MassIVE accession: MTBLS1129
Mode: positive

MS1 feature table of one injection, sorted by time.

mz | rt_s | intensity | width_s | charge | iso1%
857.462 | 224 | 1.3e4 | 3 | 3 | 143
653.086 | 224 | 5.3e3 | 2 | 2 | 41
818.781 | 224 | 5.0e3 | 2 | 3 | 133
819.510 | 224 | 7.6e4 | 2 | 2 | 79
554.004 | 224 | 5.2e4 | 2 | 3 | 77
546.677 | 224 | 2.7e4 | 2 | 3 | 79
821.986 | 224 | 2.1e4 | 2 | 2 | 79
540.999 | 224 | 1.4e4 | 2 | 3 | 84
548.328 | 224 | 7.1e3 | 2 | 3 | 85
553.651 | 224 | 5.3e3 | 2 | - | -
468.301 | 224 | 5.2e3 | 2 | 3 | 77
693.432 | 224 | 9.7e3 | 2 | 2 | 67
574.664 | 224 | 5.8e3 | 3 | 3 | 71
650.413 | 225 | 6.2e3 | 2 | 2 | 60
841.523 | 225 | 7.6e4 | 2 | 2 | 77
568.678 | 225 | 5.8e4 | 2 | 3 | 74
561.353 | 225 | 2.7e4 | 2 | 3 | 80
844.000 | 225 | 2.2e4 | 2 | 2 | 74
555.673 | 225 | 1.4e4 | 2 | 3 | 81
563.002 | 225 | 8.0e3 | 2 | 3 | 73
568.325 | 225 | 5.9e3 | 2 | - | -
505.553 | 225 | 2.2e4 | 2 | - | -
504.316 | 225 | 1.2e4 | 2 | - | -
715.446 | 225 | 9.5e3 | 2 | 2 | 63
482.973 | 225 | 7.2e3 | 2 | 3 | 60
589.338 | 225 | 5.2e3 | 2 | 3 | 77
863.536 | 226 | 7.1e4 | 2 | 2 | 82
583.353 | 226 | 5.8e4 | 2 | 3 | 85
576.028 | 226 | 2.6e4 | 2 | 3 | 84
866.012 | 226 | 2.0e4 | 2 | 2 | 77
570.348 | 226 | 1.6e4 | 2 | 3 | 87
326.083 | 226 | 9.5e3 | 2 | - | -
577.677 | 226 | 7.6e3 | 3 | 3 | 87
672.424 | 226 | 5.6e3 | 2 | 2 | 65
588.679 | 226 | 5.0e3 | 2 | 3 | 84
497.652 | 226 | 6.9e3 | 3 | 3 | 75
737.457 | 226 | 5.9e3 | 2 | 2 | 74
564.677 | 226 | 4.7e3 | 2 | 3 | 84
585.023 | 226 | 1.4e4 | 2 | 3 | 98
913.891 | 226 | 7.0e3 | 3 | - | -
